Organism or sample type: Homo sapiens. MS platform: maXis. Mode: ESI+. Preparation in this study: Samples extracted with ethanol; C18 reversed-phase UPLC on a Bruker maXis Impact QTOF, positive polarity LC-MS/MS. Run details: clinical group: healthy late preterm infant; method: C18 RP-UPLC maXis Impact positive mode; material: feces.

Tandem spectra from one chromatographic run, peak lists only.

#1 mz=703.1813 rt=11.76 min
strong (>30%): 365.135 380.248 389.252 409.267 438.289 447.292 467.309 505.335 621.420 679.458

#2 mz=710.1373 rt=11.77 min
strong (>30%): 365.136 706.487 706.822 707.154
medium (5-30%): 366.141 706.150 707.488 707.821
weak (<5%): 174.071 708.159

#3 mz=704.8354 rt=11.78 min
strong (>30%): 365.137 389.251 409.269 438.287 447.293 467.312 496.331 505.335 563.381 679.460

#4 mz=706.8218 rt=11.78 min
strong (>30%): 706.822
medium (5-30%): 365.136 389.250 409.269 438.288 447.293 467.309 496.330 505.335 679.461

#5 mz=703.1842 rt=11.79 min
strong (>30%): 117.091 409.268 438.288 447.293 467.310 496.330 505.336 563.377 621.419 679.459

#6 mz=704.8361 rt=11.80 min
strong (>30%): 117.091 365.136 389.250 409.267 438.288 447.292 467.309 563.376 621.422 679.461

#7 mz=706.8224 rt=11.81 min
strong (>30%): 706.821
medium (5-30%): 365.137 409.266 438.288 447.292 467.310 496.331 505.334 621.421 679.460

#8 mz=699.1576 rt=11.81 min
strong (>30%): 117.091 175.132 389.250 409.267 447.291 467.310 505.335 563.376 621.418 679.461

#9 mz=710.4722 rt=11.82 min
strong (>30%): 706.821 707.155
medium (5-30%): 365.136 366.139 706.488 707.489 707.821
weak (<5%): 249.064 680.465 708.159

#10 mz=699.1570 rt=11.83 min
strong (>30%): 117.090 175.133 389.253 409.267 447.292 467.308 496.333 505.335 563.379 621.418

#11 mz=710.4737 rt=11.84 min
strong (>30%): 706.821 707.154 707.490
medium (5-30%): 232.111 365.136 366.141 706.487 707.822
weak (<5%): 621.417 679.458

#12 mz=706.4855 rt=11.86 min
strong (>30%): 706.486
medium (5-30%): 389.250 409.268 438.288 447.292 467.309 496.330 505.334 621.419 679.460

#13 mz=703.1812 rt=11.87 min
strong (>30%): 117.090 389.249 409.267 438.289 447.292 467.309 505.335 563.377 621.420 679.461

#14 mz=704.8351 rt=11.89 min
strong (>30%): 389.251 409.267 438.288 447.292 467.310 496.331 505.336 563.375 621.419 679.458

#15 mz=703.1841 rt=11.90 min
strong (>30%): 389.251 409.267 438.288 447.292 467.308 496.330 505.334 563.375 621.419 679.460

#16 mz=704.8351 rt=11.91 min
strong (>30%): 117.091 389.250 438.288 447.292 467.309 496.331 505.335 563.377 621.419 679.460

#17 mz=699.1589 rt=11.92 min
strong (>30%): 117.091 389.251 409.267 438.290 447.295 467.310 496.331 505.335 621.416 679.462

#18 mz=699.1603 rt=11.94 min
strong (>30%): 117.091 175.133 389.251 409.267 438.289 447.293 467.310 505.334 621.420 679.460

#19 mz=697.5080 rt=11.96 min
strong (>30%): 117.091 175.133 380.248 389.252 409.268 438.290 447.293 467.307 496.331 505.335

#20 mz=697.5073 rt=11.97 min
strong (>30%): 117.091 175.131 380.246 389.251 409.268 438.287 447.293 467.309 496.330 505.336

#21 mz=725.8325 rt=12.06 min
strong (>30%): 725.835
medium (5-30%): 409.263 438.288 447.297 467.314 467.808 496.329 505.331 525.352 679.455

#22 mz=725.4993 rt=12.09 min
strong (>30%): 725.498
medium (5-30%): 117.091 389.251 409.266 438.289 447.293 525.354 621.423 679.461
weak (<5%): 496.835

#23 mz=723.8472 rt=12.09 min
strong (>30%): 117.091 175.130 186.123 380.248 409.265 438.286 447.288 467.311 496.331 563.378

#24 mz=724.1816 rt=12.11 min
strong (>30%): 117.091 409.267 438.287 447.289 467.312 496.330 505.335 525.350 563.377 679.460

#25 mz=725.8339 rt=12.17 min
strong (>30%): 725.835
medium (5-30%): 706.152 706.487 706.820
weak (<5%): 226.952 320.865 380.249 409.264 438.292 707.160

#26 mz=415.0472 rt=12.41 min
strong (>30%): 105.034 149.060
medium (5-30%): 150.985 168.995 195.010 212.984 230.995 238.999 265.013 283.027

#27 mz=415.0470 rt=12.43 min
strong (>30%): 105.034 149.060
medium (5-30%): 150.063 150.985 195.011 212.984 238.999 283.025
weak (<5%): 230.991 265.016
